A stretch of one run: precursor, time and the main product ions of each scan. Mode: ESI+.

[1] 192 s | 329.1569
M/Z;RA
98.067;806
101.057;693
123.047;649
125.096;693
133.033;806
157.098;626
165.072;604
166.069;626
193.120;626
196.092;649
201.164;693
203.115;716
205.075;693
205.126;962
207.063;693
209.119;626
211.077;1074
212.130;604
217.075;604
227.067;671
230.126;872
243.118;671
253.088;1454
265.186;626
273.072;649
292.196;649
293.092;760
293.170;783
294.164;626
295.188;895
311.186;962
312.190;649
319.135;783
327.142;649
327.198;895
329.157;10000

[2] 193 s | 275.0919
M/Z;RA
107.051;10000
127.078;1892
137.055;1802
137.097;3154
149.132;2522
165.103;3064
169.043;2522
170.048;2793
187.123;2612
191.105;2343
193.117;1532
203.143;1892
208.052;2162
211.131;1982
213.152;1532
231.133;1892
234.113;2072
235.015;1261
236.067;2522
239.130;4143
247.091;2793
249.127;1711
256.071;2883
257.178;2162
258.192;3513
259.060;1621
259.156;2072
265.063;1442
273.161;1171
275.093;2433

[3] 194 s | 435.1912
M/Z;RA
103.055;661
107.050;3018
108.057;703
122.027;661
133.065;579
134.073;558
139.027;703
139.052;5557
144.100;661
153.091;682
167.074;682
177.086;579
192.094;620
201.057;723
205.136;661
209.110;620
210.058;661
211.098;764
217.110;661
223.143;579
225.105;640
234.112;558
234.994;682
258.073;558
262.085;640
272.155;723
275.156;640
296.999;723
359.181;682
365.192;620
371.115;909
401.128;661
410.200;620
413.158;579
429.661;599
435.192;10000

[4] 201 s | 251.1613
M/Z;RA
107.084;745
109.095;745
119.047;612
130.088;532
143.105;346
158.058;665
166.110;798
173.113;213
175.073;372
181.100;665
187.112;638
191.105;558
195.131;771
217.119;718
235.086;798
251.161;10000

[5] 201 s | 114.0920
M/Z;RA
113.982;2343
114.091;10000

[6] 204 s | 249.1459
M/Z;RA
93.062;612
98.974;717
109.068;717
110.104;506
123.034;675
172.124;801
177.079;992
182.066;633
192.142;570
197.048;548
206.060;591
207.145;422
209.116;253
222.155;485
228.101;422
231.063;464
231.103;612
233.151;359
241.124;485
249.144;10000

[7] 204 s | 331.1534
M/Z;RA
119.034;3086
137.043;3725
137.064;5426
145.020;3617
147.077;3617
151.079;9154
153.088;4362
163.055;3086
166.070;3936
173.068;3191
177.007;3936
189.098;3725
191.114;3617
212.081;3406
213.111;4470
220.138;3086
221.061;5533
225.076;3406
227.088;3191
241.087;3725
242.053;3510
251.140;6278
253.091;4577
255.028;3191
262.156;5000
275.127;4681
278.189;3832
286.085;3406
287.127;10000
288.095;3191
288.221;3191
289.138;3617
297.157;3832
313.148;4151
314.147;3299
315.142;3299

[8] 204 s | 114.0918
M/Z;RA
113.240;498
113.876;1287
114.068;1079
114.092;10000
114.172;913

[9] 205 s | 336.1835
M/Z;RA
99.006;7210
99.048;6046
109.064;7908
116.106;6744
121.098;4882
127.074;5580
139.049;5580
151.075;6277
153.074;5118
153.094;6513
164.107;6277
166.082;10000
173.089;8139
174.115;6277
189.117;7677
198.139;6744
202.112;6744
217.108;5349
237.185;7210
241.149;9533
250.147;5349
251.175;5815
253.114;4882
255.187;6744
259.169;4882
261.113;6975
263.121;5815
264.201;4882
271.082;5349
277.135;6046
281.148;8374
286.081;7441
292.153;7677
300.152;5118
318.169;7210
319.162;8836

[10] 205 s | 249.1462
M/Z;RA
123.085;808
124.079;741
133.095;1010
141.087;707
153.059;673
160.121;875
163.042;1111
165.093;842
168.064;1044
169.026;875
173.118;1111
174.083;909
177.060;909
178.063;775
199.060;640
205.138;741
207.139;909
213.139;1145
215.067;707
219.149;1077
228.073;673
233.224;640
234.003;977
238.761;909
241.105;1582
249.146;10000

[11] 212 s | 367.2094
M/Z;RA
97.091;1465
98.094;1262
99.048;1414
135.083;1465
137.064;2222
139.051;1515
147.089;1566
159.114;1566
179.114;2070
183.113;1414
190.110;1718
205.122;1768
209.118;1515
213.129;1515
230.135;1465
231.072;1566
237.111;1566
240.089;1313
241.096;1465
241.195;1718
243.073;1515
251.181;1515
261.160;1566
265.127;1566
292.118;1515
306.143;1465
313.169;1869
317.203;1566
348.249;1515
349.198;1818
350.195;1970
364.090;1566
365.157;2676
365.196;3535
365.288;1414
367.212;10000

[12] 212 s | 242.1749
M/Z;RA
85.027;771
98.105;527
110.106;751
124.073;446
127.074;649
131.088;446
135.076;690
137.092;527
139.128;649
140.048;568
140.103;406
143.105;446
149.099;568
149.130;487
151.112;507
167.056;588
183.065;568
183.097;446
187.145;446
189.087;507
189.134;426
191.102;446
195.037;406
197.137;467
198.148;649
201.116;588
203.090;548
207.143;1055
207.211;527
209.105;527
212.087;933
225.112;1014
225.142;467
225.166;609
231.058;629
242.174;10000

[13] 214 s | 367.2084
M/Z;RA
107.093;1758
117.086;2000
125.095;1879
137.062;1637
151.075;2242
163.075;1818
164.071;1576
164.104;1576
165.103;2424
175.073;1940
182.093;2000
184.057;1940
184.101;1697
207.074;2181
207.099;1940
213.100;1758
220.090;2061
227.118;2485
236.137;1758
238.109;1818
249.111;3091
253.136;2242
269.062;1818
280.144;1940
285.171;2424
291.163;2061
291.189;1758
305.133;1697
315.160;1940
321.125;2605
322.242;1697
347.191;1576
349.195;3696
364.927;1697
365.192;5757
367.211;10000

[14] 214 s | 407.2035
M/Z;RA
93.070;1621
95.053;1514
109.110;1676
118.052;1514
125.099;1838
153.091;2000
162.072;1514
172.090;1514
173.121;1567
175.070;1946
179.109;1567
207.141;1892
217.114;1838
224.110;2810
237.109;1460
252.142;1621
255.760;1892
267.168;1676
293.141;1730
314.146;2000
321.177;1676
322.127;1783
324.096;1783
352.260;1567
355.208;1621
359.238;1730
363.120;1514
369.127;1514
372.233;1567
373.175;1838
389.207;1838
390.200;2864
391.203;1567
405.190;2595
405.250;2324
407.204;10000

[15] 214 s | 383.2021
M/Z;RA
95.102;2028
109.060;2028
113.028;3147
119.077;1958
123.078;2028
151.107;2378
155.108;2238
158.114;2656
175.113;2378
181.060;2168
181.087;2168
183.070;2307
184.114;2727
191.141;3147
203.129;2238
205.114;2588
209.119;3218
209.152;2378
210.159;2168
237.122;1958
239.134;2028
268.158;2028
290.218;2307
291.125;1958
299.127;2588
308.143;2656
317.121;2727
330.182;2168
349.202;2028
349.239;2307
364.246;3635
365.258;2517
377.167;2727
381.189;10000
381.235;3496
383.206;7764

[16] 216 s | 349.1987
M/Z;RA
93.070;1946
107.049;3188
107.085;1351
113.062;2864
123.078;2433
135.043;1783
153.091;1621
159.099;1351
161.096;1676
164.114;1405
171.096;1514
183.099;1621
199.144;1621
200.061;1514
201.127;2378
207.132;1298
209.084;1892
211.133;2487
213.112;1514
213.132;1460
231.160;1298
249.144;1567
251.090;1838
253.056;1783
253.145;1460
260.119;1567
265.069;1567
265.147;1730
270.168;1460
308.993;1351
313.161;2810
314.195;1514
333.203;1460
347.249;1567
347.285;1621
349.199;10000

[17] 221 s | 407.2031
M/Z;RA
153.091;1040
165.142;1241
166.059;1208
167.077;1074
169.099;906
171.083;1208
173.102;906
180.081;973
181.047;1141
197.095;1410
199.108;906
201.133;1208
202.083;1074
205.164;939
206.112;1006
207.096;1241
213.054;1343
229.112;1040
237.151;1174
245.114;973
248.128;1174
249.140;973
251.128;3223
252.135;1443
263.107;1006
265.157;939
276.141;1074
293.136;1510
299.120;973
303.150;1107
313.014;1006
374.788;1074
405.011;1040
405.188;1343
405.227;3088
407.203;10000

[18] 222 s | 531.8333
M/Z;RA
89.060;2744
103.075;10000
109.101;2832
117.091;2744
133.067;3540
133.088;7788
147.098;4160
177.109;3806
181.130;3540
182.037;3362
221.138;2566
225.070;3362
232.127;3008
235.159;4248
237.127;2744
239.149;2920
243.151;4160
249.107;2744
251.139;2566
265.167;2920
268.080;3186
283.121;2744
290.212;2654
303.157;3098
307.154;3982
314.019;2920
335.247;2566
342.218;2920
349.205;2744
400.120;2832
463.300;2566
479.295;3274
507.281;2832
510.498;3274
515.274;2744
530.304;3540

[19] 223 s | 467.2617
M/Z;RA
101.059;1129
123.042;1290
123.061;1371
123.116;1129
179.064;1089
183.102;1169
184.135;1169
193.007;1210
197.095;1451
200.061;1371
210.039;1169
218.148;1169
225.078;1290
241.099;1210
245.136;1089
251.130;1210
267.145;1089
275.159;1129
291.098;1451
293.134;1331
309.180;1129
311.146;1411
322.183;1089
325.171;1371
331.172;1210
332.195;1371
355.204;1210
411.255;1331
424.776;1169
431.252;1089
450.288;2218
451.222;1089
451.311;1089
452.196;1169
465.248;10000
467.265;8628

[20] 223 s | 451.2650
M/Z;RA
98.065;1213
99.046;2720
109.101;1255
111.085;1130
127.076;1841
141.087;1381
149.091;1130
157.069;1130
170.079;1381
190.102;1130
203.126;1213
231.112;1298
233.078;1298
237.090;1171
245.130;1298
249.146;2551
258.179;1130
261.155;1298
262.179;1171
263.124;1130
267.132;1213
279.138;1841
293.140;1213
317.203;1339
321.113;1298
329.261;1422
335.180;1171
351.173;1171
353.109;1422
381.134;1548
392.174;1255
432.288;1339
435.240;1213
449.214;3599
449.248;3179
451.268;10000

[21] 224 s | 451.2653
M/Z;RA
83.061;2271
129.053;1841
162.062;2086
163.116;1902
171.104;1841
183.110;1902
185.086;2700
187.098;4663
189.116;2332
193.117;2025
200.123;2025
217.034;2086
218.156;1963
227.067;1963
236.040;2147
245.136;2883
246.140;2332
253.180;3005
262.137;1963
273.072;1902
274.153;2147
281.136;3005
289.131;1902
301.097;1963
311.202;2147
335.186;2208
351.203;1902
359.076;1841
391.212;2025
413.236;1841
431.234;1963
433.271;3005
435.271;1902
449.216;3130
449.257;4968
451.269;10000

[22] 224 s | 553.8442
M/Z;RA
86.069;3027
103.079;2569
147.101;2843
151.080;2569
173.097;3027
177.113;4678
183.140;3027
184.074;3485
199.110;3393
203.064;2752
228.131;3211
233.162;3119
256.100;3027
257.086;4588
265.072;2935
307.182;2843
333.176;2843
347.154;3211
353.120;2660
359.152;2843
377.214;2660
383.175;4127
394.120;3393
401.182;9263
411.225;2660
433.286;2752
457.160;3119
464.144;2843
491.156;2935
535.425;2843
550.833;2843
551.193;2752
551.281;8255
551.319;10000
552.297;3027
552.328;5778

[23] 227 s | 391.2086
M/Z;RA
99.085;1951
100.077;2805
125.057;1890
125.090;2073
125.106;1647
136.122;1830
137.057;2256
141.125;1890
161.093;1586
167.070;2012
179.021;1769
179.106;2500
184.114;1830
205.178;1708
214.122;1708
224.043;1708
229.130;1586
232.061;2012
233.190;1647
251.127;2378
255.161;2439
291.088;1586
309.210;1708
338.203;1830
338.236;1951
345.216;1951
347.147;1647
352.080;1708
363.145;1769
371.211;1586
373.171;1890
375.251;2012
389.164;1769
389.206;2866
389.253;2866
391.210;10000

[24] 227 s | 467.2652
M/Z;RA
97.068;1510
99.048;1406
107.085;1562
123.078;2031
139.048;3438
149.098;1771
153.093;1666
156.079;1510
161.095;1510
167.070;1823
184.149;1771
190.096;1615
208.086;1510
215.146;1666
221.013;1666
223.129;1406
245.142;1979
251.129;1771
254.058;1510
254.112;1510
260.138;1406
265.142;3176
278.137;1615
282.164;1666
304.149;2291
309.143;1562
349.166;2448
351.176;2344
379.282;1615
386.115;1615
413.221;1771
431.214;1615
449.248;3333
449.287;2031
465.245;8022
467.264;10000

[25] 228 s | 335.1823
M/Z;RA
113.062;1188
121.063;1417
133.102;881
136.852;843
144.146;920
151.038;996
165.065;1111
166.057;1342
167.093;1035
168.074;1417
176.076;958
177.055;1073
177.089;1302
179.029;1456
179.101;1073
182.074;1111
197.073;1111
215.108;1188
222.080;920
229.052;1073
256.133;1149
257.163;1111
271.153;1035
273.148;1149
276.244;1111
281.191;996
285.153;1149
293.141;958
299.184;1073
303.161;881
306.178;1226
315.231;1111
319.153;996
319.180;1073
333.208;996
335.183;10000

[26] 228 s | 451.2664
M/Z;RA
99.042;2041
101.046;2449
123.081;1904
134.103;1973
139.044;2993
163.103;2177
167.062;1904
189.110;1904
203.087;2654
208.055;2109
209.114;1904
216.126;2041
221.111;2041
221.141;2380
226.087;1904
226.132;1973
234.119;1904
247.130;1973
251.142;2788
256.082;1973
265.142;2109
292.166;2245
299.097;1973
323.154;2585
337.110;2380
340.137;2041
363.228;1973
375.236;2245
393.223;3469
415.165;1904
431.235;3062
433.224;2109
433.257;2585
435.264;2245
449.252;5308
451.267;10000

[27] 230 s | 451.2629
M/Z;RA
110.052;1003
119.084;1075
139.046;1039
145.051;1326
147.102;1003
150.114;1111
179.072;968
185.126;1075
189.109;1147
207.045;1039
225.085;1075
232.947;968
237.115;1649
241.106;1111
242.109;968
253.082;1219
259.025;968
259.208;1219
267.158;1075
283.148;1003
290.121;1039
304.688;1147
305.081;1003
305.175;1255
309.178;1003
335.185;1827
352.215;1039
354.196;1075
387.298;1111
397.249;1003
417.262;1039
431.234;1613
433.260;1147
435.227;1075
449.251;4517
451.267;10000

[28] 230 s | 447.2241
M/Z;RA
78.972;5371
97.102;5073
122.104;4924
123.041;4626
143.107;4329
167.069;4626
169.075;5972
184.969;5225
185.083;4626
189.109;7461
189.134;4924
227.125;4478
231.052;6416
231.122;4478
241.110;8062
245.141;6719
259.121;4626
263.147;4478
269.131;6865
275.166;9551
278.044;5972
285.193;4478
305.098;4626
369.104;4478
377.109;4478
379.193;5225
380.749;5972
411.207;8657
413.234;6270
429.218;10000
432.234;8804
444.907;4924
444.929;4775
445.181;5225
445.222;6416
445.260;5073

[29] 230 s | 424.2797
M/Z;RA
97.101;4416
104.079;4285
133.106;3506
137.097;4416
139.049;4674
167.068;5064
177.050;4026
179.049;3637
180.083;3637
190.118;4026
193.121;5453
197.159;4026
208.109;4154
209.084;4544
213.114;5064
216.111;3637
229.139;5712
231.125;7012
232.121;3375
233.121;3375
241.146;5064
245.143;3375
255.116;3506
255.127;5323
256.155;3764
264.140;3764
289.155;3375
309.199;3764
326.197;3506
334.216;4154
345.161;3375
353.161;4285
365.231;4026
391.226;3764
407.210;3375
424.284;10000

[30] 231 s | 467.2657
M/Z;RA
95.048;5417
111.053;4583
140.051;4306
149.103;5139
171.096;4028
175.091;4861
179.067;4306
209.076;3750
225.123;4167
235.168;3750
251.097;4167
251.123;5556
251.159;3750
252.132;3750
263.221;5139
265.079;4444
265.111;4583
267.157;8753
276.145;4306
293.140;5833
307.161;3889
345.164;4306
347.182;4028
350.162;4861
351.180;4444
367.182;4444
385.223;3889
397.265;4167
400.175;4306
421.253;4444
435.248;4306
451.217;4722
459.090;3889
460.247;4722
460.666;4444
465.244;10000

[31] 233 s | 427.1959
M/Z;RA
106.018;1642
109.068;1493
114.061;1493
125.096;1891
139.049;1493
150.053;1443
182.120;1841
189.090;1443
189.125;1343
193.126;1493
203.109;2040
209.078;1940
209.119;1891
223.091;1393
227.148;1592
233.066;1343
239.214;1741
243.154;1393
251.131;1393
251.156;1642
267.155;1343
275.125;1592
283.065;1443
293.178;1692
313.141;1393
332.195;1891
375.205;1493
390.176;1493
390.235;1493
391.263;1791
393.179;1493
395.228;1642
408.244;1443
409.219;2140
425.214;5723
427.197;10000

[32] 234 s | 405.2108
M/Z;RA
95.050;2623
109.062;2459
125.064;3197
125.097;5000
135.085;2623
143.107;2459
150.063;2459
157.089;3442
166.070;3361
167.111;2786
171.106;5000
175.034;2377
177.092;2868
185.143;2459
189.114;3770
193.131;2295
199.099;4427
217.110;8770
219.069;2541
227.129;7297
228.140;2377
231.115;2377
233.139;2951
243.121;3933
246.138;2295
281.155;2377
308.188;2541
329.197;3279
352.219;2295
355.214;2786
357.159;2951
359.118;2377
386.226;2786
387.201;10000
388.199;2377
403.169;2459

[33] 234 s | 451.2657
M/Z;RA
102.069;1274
105.071;1235
110.106;1235
125.100;1081
133.087;1467
135.097;1274
139.051;1081
159.106;1158
173.066;1158
173.086;1120
180.145;1081
189.076;1158
191.116;1428
217.114;1158
227.129;2124
229.082;1120
230.129;1081
253.131;1506
261.135;1081
269.079;1351
304.073;1120
305.078;1428
312.106;1312
333.212;1158
336.188;1120
337.680;1158
347.223;1351
355.069;1158
357.023;1544
365.247;1428
393.229;1621
417.260;1235
431.230;2394
432.235;1853
449.247;3591
451.265;10000

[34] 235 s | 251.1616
M/Z;RA
95.084;570
99.083;855
109.064;622
111.118;933
121.032;518
122.071;648
123.071;803
147.070;1062
155.103;570
158.069;570
169.119;570
173.063;1062
173.102;466
174.996;751
175.112;725
179.144;440
191.138;492
221.063;466
227.130;466
232.088;570
233.069;518
233.119;596
233.142;544
234.155;518
235.101;725
235.131;492
247.079;466
249.093;440
251.160;10000

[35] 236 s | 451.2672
M/Z;RA
95.086;1151
125.057;1031
127.074;1270
139.051;1111
143.086;1031
155.071;1151
159.119;1389
165.093;1190
171.099;1548
177.089;1230
207.142;1548
215.123;1031
223.170;1349
225.109;1190
227.112;1031
233.078;2222
233.157;1310
235.125;1190
247.139;1389
249.145;1111
251.146;1270
265.082;1310
267.154;1151
269.173;1230
277.234;1031
322.313;1270
350.244;1190
393.222;2739
414.223;1111
415.148;1151
429.183;1031
433.263;1071
437.153;1071
449.174;1151
449.248;5078
451.266;10000

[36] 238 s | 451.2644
M/Z;RA
99.042;1589
121.065;1255
124.039;1298
128.142;1130
137.060;1422
173.092;1255
177.097;1339
183.099;1255
212.136;1130
228.182;1255
237.107;1548
245.138;2761
250.141;1339
263.127;1171
265.134;1171
275.120;1298
279.148;1130
282.137;1422
289.117;1381
293.147;1758
302.668;1213
330.143;1298
331.088;1130
335.185;1674
351.195;1548
355.237;1422
360.194;1130
361.117;1130
371.142;1339
387.211;1506
399.212;1255
403.125;1255
406.306;2551
433.260;1465
449.250;4978
451.267;10000

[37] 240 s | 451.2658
M/Z;RA
93.081;1119
120.083;1418
139.051;1343
141.092;933
144.059;895
153.096;1306
165.075;970
181.084;1231
189.109;1343
217.146;933
225.097;970
251.094;970
267.155;1045
279.148;970
289.160;1119
291.098;1119
306.115;1008
309.206;1045
318.173;1082
320.121;1231
325.668;1306
327.172;1082
333.204;1082
335.182;3098
380.244;1082
391.217;970
393.223;2351
395.259;1157
408.237;933
431.239;1978
431.267;1754
432.263;1008
433.259;3320
434.650;1194
449.248;5073
451.268;10000

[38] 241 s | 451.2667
M/Z;RA
79.048;631
139.048;1495
160.111;748
171.100;677
172.100;608
173.085;654
179.064;677
207.151;748
211.122;677
223.096;1028
224.995;701
227.127;654
235.129;795
251.087;677
259.153;677
261.152;748
261.173;1121
263.137;1191
273.204;631
289.174;631
307.151;724
324.114;748
335.185;1986
337.182;677
351.248;677
353.090;841
354.124;631
360.206;841
367.217;654
395.116;934
404.137;864
420.224;677
431.267;771
433.253;1309
449.253;2056
451.264;10000

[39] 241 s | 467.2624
M/Z;RA
81.069;2354
95.088;1912
99.048;2720
123.045;2133
125.064;2206
135.080;1912
149.094;2427
161.060;2206
167.064;2279
181.084;1912
194.126;2206
211.125;3381
212.139;2133
229.093;2500
233.096;2059
243.141;2059
245.155;2133
247.145;2059
251.128;7427
261.107;3530
265.131;1912
275.159;2133
283.178;1985
293.130;5957
295.152;2133
321.109;2427
337.226;2279
347.128;1985
355.666;2133
363.186;2059
365.041;1985
379.243;2133
406.230;2793
465.216;2500
465.254;3677
467.262;10000

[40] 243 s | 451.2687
M/Z;RA
127.072;1315
140.056;1116
157.099;1235
161.100;1274
163.083;1315
173.118;1235
181.055;1355
184.071;1155
190.129;1116
191.111;1116
194.085;1075
205.084;1155
209.080;5220
227.124;2112
245.137;4382
251.129;2351
261.161;1195
279.160;1075
293.130;1075
305.088;1075
329.262;1274
335.186;6094
349.197;1075
352.223;1075
357.287;1235
362.201;1434
377.184;1075
379.211;1075
393.221;2471
406.317;1753
428.763;1315
431.254;1475
432.256;1116
433.204;2311
449.252;4382
451.268;10000

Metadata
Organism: Homo sapiens
Acquired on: maXis
Material: skin swab, lower back
Clinical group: healthy
Time: Week 9
Method: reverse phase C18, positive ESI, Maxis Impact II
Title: Lululemon clothes study
